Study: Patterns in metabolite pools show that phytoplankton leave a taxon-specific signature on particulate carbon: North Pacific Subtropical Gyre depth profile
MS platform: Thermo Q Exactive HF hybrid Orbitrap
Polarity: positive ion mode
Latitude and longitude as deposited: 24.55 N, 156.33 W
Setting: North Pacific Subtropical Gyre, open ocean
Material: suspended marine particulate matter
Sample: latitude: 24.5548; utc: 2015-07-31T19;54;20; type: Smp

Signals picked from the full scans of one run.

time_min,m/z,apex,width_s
0.61,139.018,2.4e7,2
0.61,97.992,2.2e7,2
0.61,182.516,2.0e7,2
0.61,244.024,1.0e7,3
0.61,90.526,8.7e6,2
0.61,142.506,8.2e6,2
0.61,262.050,8.1e6,2
0.61,244.974,7.5e6,2
0.61,242.484,5.3e6,2
0.61,151.511,5.2e6,2
0.61,188.062,4.9e6,2
0.61,133.500,4.9e6,2
0.61,168.565,4.5e6,2
0.61,222.987,4.3e6,2
0.61,143.997,4.0e6,2
0.61,304.942,3.3e6,2
0.61,218.975,2.9e6,2
0.61,325.455,2.7e6,2
0.61,294.464,2.7e6,2
0.61,245.972,2.6e6,2
0.61,183.514,2.6e6,2
0.61,295.462,2.3e6,2
0.61,302.453,2.2e6,2
0.61,250.473,2.2e6,2
0.61,230.976,2.1e6,2
0.61,243.483,1.9e6,2
0.61,224.460,1.9e6,2
0.61,143.006,1.9e6,2
0.61,225.477,1.9e6,2
0.61,162.504,1.7e6,2
0.61,286.950,1.7e6,2
0.61,431.936,1.6e6,2
0.61,223.986,1.6e6,2
0.61,303.451,1.6e6,2
0.61,326.454,1.6e6,2
0.61,221.971,1.5e6,2
0.61,185.005,1.5e6,2
0.61,183.016,1.5e6,2
0.61,305.940,1.5e6,2
0.61,315.975,1.5e6,2
0.61,436.915,1.4e6,2
0.61,492.362,1.3e6,1
0.61,290.945,1.2e6,2
0.61,332.955,1.1e6,2
0.61,378.434,1.1e6,2
0.61,312.456,1.1e6,2
0.61,322.966,1.1e6,2
0.61,260.555,1.1e6,2
0.61,337.930,1.0e6,2
0.61,338.929,1.0e6,2
0.61,311.999,1.0e6,2
0.61,216.472,9.9e5,2
0.61,386.923,9.8e5,1
0.61,178.015,9.5e5,2
0.61,438.403,9.5e5,2
0.61,503.870,9.4e5,1
0.61,299.443,9.2e5,2
0.61,382.934,9.1e5,1
0.61,378.934,9.0e5,2
0.61,307.431,8.9e5,2
0.61,333.444,8.9e5,2
0.61,491.363,8.5e5,1
0.61,176.027,8.3e5,3
0.61,184.512,7.5e5,2
0.61,115.059,7.4e5,2
0.61,356.922,7.4e5,2
0.61,503.372,7.3e5,2
0.61,371.426,7.1e5,2
0.61,225.459,7.1e5,2
0.61,447.913,7.1e5,2
0.61,483.375,7.0e5,2
0.61,255.509,7.0e5,2
0.61,222.697,6.9e5,2
0.61,375.944,6.8e5,2
0.61,163.019,2.5e7,3
0.61,171.008,8.5e6,2
0.61,150.494,6.6e6,2
0.61,221.008,4.4e6,3
0.61,163.001,4.1e6,2
0.61,111.040,4.0e6,2
0.61,183.532,3.9e6,3
0.61,177.016,3.5e6,2
0.61,169.991,3.5e6,2
0.61,159.500,3.3e6,2
0.61,141.489,3.1e6,2
0.61,162.503,2.7e6,2
0.61,311.458,2.4e6,2
0.61,116.002,2.3e6,2
0.61,260.002,2.1e6,2
0.61,143.504,2.0e6,2
0.61,104.031,2.0e6,2
0.61,385.424,1.7e6,2
0.61,190.504,1.7e6,2
0.61,233.466,1.6e6,2
0.61,152.510,1.6e6,2
0.61,305.959,1.6e6,2
0.61,208.040,1.4e6,2
0.61,183.017,1.4e6,2
0.61,303.469,1.4e6,2
0.61,252.962,1.4e6,2
0.61,312.931,1.3e6,2
0.61,134.001,1.2e6,2
0.61,386.422,1.2e6,2
0.61,119.036,1.2e6,3
0.61,337.264,1.2e6,2
0.61,140.003,1.2e6,2
0.61,262.997,1.1e6,2
0.61,313.947,1.1e6,2
0.61,176.524,1.1e6,2
0.61,147.992,1.1e6,2
0.61,165.508,1.0e6,2
0.61,278.027,9.8e5,2
0.61,310.442,9.5e5,1
0.61,445.393,9.2e5,2
0.61,151.493,9.1e5,2
0.61,319.447,8.7e5,2
0.61,314.946,8.6e5,2
0.61,158.483,8.4e5,1
0.61,172.006,7.8e5,2
0.61,446.391,7.6e5,2
0.61,226.475,7.5e5,2
0.61,246.989,7.2e5,2
0.62,172.024,2.0e6,3
0.62,245.990,1.5e6,2
0.62,184.531,9.0e5,3
0.63,185.115,1.4e6,1
0.63,236.072,1.0e6,2
0.63,368.940,8.5e5,3
0.63,229.958,6.4e6,1
0.63,164.921,5.1e6,1
0.63,142.939,2.4e6,1
0.63,245.936,2.2e6,1
0.63,390.922,1.5e6,2
0.63,303.902,8.2e5,1
0.63,224.979,8.2e5,1
0.63,367.906,7.9e5,1
0.72,292.785,7.3e5,1
0.72,256.821,9.0e6,1
0.72,254.824,6.7e6,1
0.72,138.907,6.2e6,2
0.72,196.865,5.0e6,1
0.72,198.862,5.0e6,1
0.72,258.818,4.3e6,1
0.72,140.904,4.1e6,2
0.72,314.780,4.0e6,1
0.72,324.809,4.0e6,2
0.72,382.767,3.3e6,1
0.72,322.811,3.1e6,2
0.72,316.777,2.9e6,1
0.72,312.783,2.6e6,1
0.72,372.738,2.4e6,1
0.72,312.843,2.3e6,2
0.72,310.846,2.2e6,2
0.72,326.806,2.1e6,2
0.72,384.764,2.0e6,1
0.72,380.770,2.0e6,1
0.72,440.726,2.0e6,1
0.72,374.735,1.9e6,1
0.72,302.814,1.8e6,1
0.72,370.802,1.7e6,2
0.72,442.723,1.6e6,1
0.72,200.859,1.6e6,1
0.72,96.922,1.5e6,2
0.72,432.694,1.5e6,1
0.72,430.697,1.5e6,1
0.72,428.760,1.4e6,1
0.72,360.773,1.4e6,1
0.72,244.855,1.4e6,1
0.72,300.817,1.3e6,1
0.72,368.805,1.3e6,2
0.72,242.858,1.3e6,1
0.72,370.741,1.2e6,1
0.72,498.685,1.1e6,1
0.72,438.729,1.1e6,1
0.72,500.682,1.1e6,1
0.72,167.967,1.1e6,4
0.72,304.811,1.0e6,1
0.72,496.748,1.0e6,2
0.72,362.770,1.0e6,1
0.72,372.799,9.8e5,2
0.72,490.653,9.8e5,1
0.72,314.840,9.3e5,2
0.72,510.711,9.0e5,1
0.72,430.757,8.7e5,1
0.72,376.732,8.4e5,1
0.72,434.691,8.2e5,1
0.72,486.719,8.2e5,1
0.72,272.795,8.1e5,1
0.72,358.775,7.8e5,1
0.72,184.900,7.6e5,2
0.72,418.731,7.6e5,1
0.72,558.641,7.6e5,1
0.72,318.774,7.6e5,1
0.72,488.716,7.5e5,1
0.72,488.656,7.4e5,1
0.72,566.672,7.3e5,1
0.73,156.042,1.8e7,2
0.73,206.894,9.8e6,2
0.73,208.891,6.2e6,2
0.73,264.853,6.0e6,1
0.73,266.850,5.5e6,2
0.73,334.837,3.3e6,2
0.73,252.887,3.3e6,2
0.73,332.840,3.2e6,2
0.73,392.796,3.1e6,2
0.73,390.799,2.4e6,2
0.73,380.830,1.8e6,2
0.73,378.833,1.7e6,2
0.73,268.847,1.6e6,2
0.73,450.755,1.6e6,1
0.73,394.793,1.5e6,2
0.73,194.928,1.4e6,2
0.73,438.789,1.3e6,1
0.73,506.777,1.2e6,2
0.73,448.758,1.1e6,1
0.73,452.752,1.1e6,1
0.73,518.743,1.1e6,2
0.73,508.714,1.1e6,1
0.73,336.834,9.9e5,2
0.73,131.129,9.5e5,1
0.73,268.865,9.4e5,3
0.73,436.792,9.4e5,1
0.73,210.888,8.7e5,2
0.73,170.058,8.2e5,2
0.73,504.780,8.0e5,2
0.73,520.740,7.3e5,2
0.73,498.745,7.3e5,1
0.73,554.707,7.2e5,1
0.73,183.945,7.2e5,4
0.73,564.736,7.1e5,2
0.73,440.786,7.0e5,1
0.73,576.701,7.0e5,1
0.73,516.746,6.9e5,1
0.73,140.068,6.4e7,2
0.73,216.923,2.4e7,2
0.73,135.048,2.2e7,3
0.73,132.102,1.4e7,3
0.73,236.072,9.2e6,4
0.73,185.115,9.0e6,4
0.73,262.916,6.4e6,2
0.73,154.084,6.1e6,2
0.73,274.882,4.9e6,2
0.73,342.869,4.2e6,2
0.73,148.935,3.1e6,2
0.73,276.879,3.1e6,2
0.73,400.828,2.9e6,2
0.73,320.875,2.8e6,2
0.73,402.825,2.8e6,2
0.73,388.862,2.6e6,2
0.73,344.866,2.4e6,2
0.73,169.046,2.2e6,4
0.73,460.784,1.6e6,2
0.73,468.816,1.6e6,2
0.73,157.030,1.5e6,2
0.73,446.821,1.4e6,2
0.73,470.813,1.4e6,2
0.73,458.787,1.4e6,2
0.73,448.818,1.3e6,2
0.73,250.051,1.3e6,4
0.73,456.850,1.3e6,2
0.73,184.095,1.3e6,2
0.73,528.771,1.2e6,2
0.73,516.806,9.5e5,2
0.73,281.948,8.8e5,3
0.73,514.809,8.8e5,2
0.73,526.774,8.7e5,2
0.73,150.933,8.6e5,2
0.73,258.131,8.5e5,2
0.73,404.822,8.4e5,2
0.73,596.759,8.3e5,1
0.73,308.909,8.0e5,2
0.73,574.764,8.0e5,2
0.73,462.781,7.8e5,2
0.73,336.852,7.8e5,2
0.73,586.730,7.4e5,2
0.74,226.952,1.2e7,2
0.74,158.964,6.1e6,2
0.74,90.977,5.5e6,2
0.74,98.058,5.2e6,2
0.74,204.957,5.0e6,2
0.74,272.945,4.5e6,2
0.74,162.113,3.9e6,2
0.74,330.903,3.4e6,2
0.74,352.898,3.3e6,2
0.74,284.910,3.2e6,2
0.74,410.857,2.8e6,2
0.74,278.893,2.2e6,2
0.74,420.885,2.2e6,2
0.74,398.891,2.0e6,2
0.74,412.854,1.8e6,2
0.74,277.098,1.6e6,3
0.74,340.932,1.6e6,2
0.74,294.939,1.6e6,2
0.74,288.922,1.5e6,2
0.74,478.844,1.4e6,2
0.74,362.927,1.3e6,2
0.74,232.897,1.1e6,2
0.74,413.267,1.1e6,4
0.74,354.895,1.1e6,2
0.74,177.996,1.0e6,3
0.74,210.906,9.6e5,3
0.74,458.847,9.6e5,2
0.74,466.879,9.4e5,2
0.74,536.803,9.3e5,2
0.74,480.841,9.0e5,2
0.74,286.907,8.8e5,2
0.74,488.873,8.5e5,2
0.74,538.800,8.5e5,2
0.74,408.920,8.2e5,1
0.74,524.837,8.1e5,2
0.74,400.888,8.1e5,2
0.74,546.832,7.9e5,2
0.74,201.056,7.7e5,2
0.74,95.049,7.6e5,1
0.74,430.914,7.3e5,1
0.74,318.938,7.2e5,2
0.74,422.882,7.0e5,2
0.74,179.074,2.7e7,2
0.74,104.107,6.6e6,3
0.74,176.128,4.4e6,3
0.74,257.147,2.7e6,2
0.74,220.935,2.0e6,2
0.74,111.040,1.9e6,5
0.74,117.055,1.4e6,2
0.74,193.974,1.0e6,2
0.74,193.155,9.4e5,2
0.74,346.881,8.3e5,2
0.74,291.977,6.7e5,2
0.75,125.987,4.3e6,10
0.75,90.526,2.1e6,6
0.75,208.040,1.2e6,6
0.75,118.087,3.6e7,3
0.75,102.034,1.6e7,8
0.75,167.013,1.4e7,9
0.75,152.036,6.7e6,10
0.75,139.018,5.4e6,8
0.75,192.062,4.8e6,9
0.75,97.992,4.1e6,8
0.75,122.547,2.8e6,8
0.75,143.997,2.7e6,11
0.75,110.009,2.5e6,24
0.75,166.084,2.0e6,2
0.75,265.016,1.9e6,5
0.75,147.048,9.3e5,3
0.75,188.062,9.1e5,5
0.75,242.000,7.7e5,5
0.75,280.993,7.4e5,3
0.76,151.035,5.2e7,10
0.76,123.041,3.7e7,9
0.76,94.046,2.3e7,9
0.76,146.118,1.9e7,2
0.76,164.067,1.1e7,9
0.76,141.051,8.7e6,9
0.76,128.020,7.8e6,24
0.76,95.044,4.1e6,9
0.76,138.055,3.8e6,1
0.76,94.546,3.2e6,8
0.76,180.073,2.5e6,10
0.76,160.037,2.5e6,2
0.76,94.547,2.0e6,9
0.76,102.536,1.3e6,7
0.76,143.082,7.0e5,4
0.76,100.025,3.4e6,24
0.76,158.118,7.8e5,2
0.76,162.076,7.0e5,2
0.77,117.103,5.5e6,4
0.77,254.987,1.5e6,9
0.77,314.780,1.0e6,4
0.77,161.063,8.4e5,2
0.77,270.965,7.0e5,6
0.77,166.065,1.5e6,9
0.77,175.108,1.4e6,2
0.77,165.068,1.3e6,9
0.77,244.958,9.9e5,8
0.77,222.879,7.4e5,10
0.78,106.087,1.3e6,2
0.78,151.144,8.0e7,2
0.78,99.092,1.1e6,4
0.78,169.072,9.2e5,3
0.78,100.076,9.1e5,4
0.79,112.051,5.6e6,2
0.79,115.087,1.4e6,4
0.79,104.071,9.7e5,3
0.79,129.103,7.1e5,4
0.79,124.087,6.1e6,2
0.79,125.038,5.5e6,9
0.79,124.041,4.8e6,7
0.79,133.099,2.7e6,2
0.79,143.049,1.3e6,9
0.79,187.058,7.3e5,2
0.80,182.033,4.5e6,3
0.80,269.126,3.9e6,1
0.80,146.069,2.1e6,2
0.80,135.066,1.9e6,1
0.80,142.052,1.1e6,9
0.80,122.072,7.9e5,2
0.80,246.956,7.8e5,7
0.81,118.123,6.7e6,2
0.81,160.133,3.6e6,2
0.81,141.007,2.7e6,7
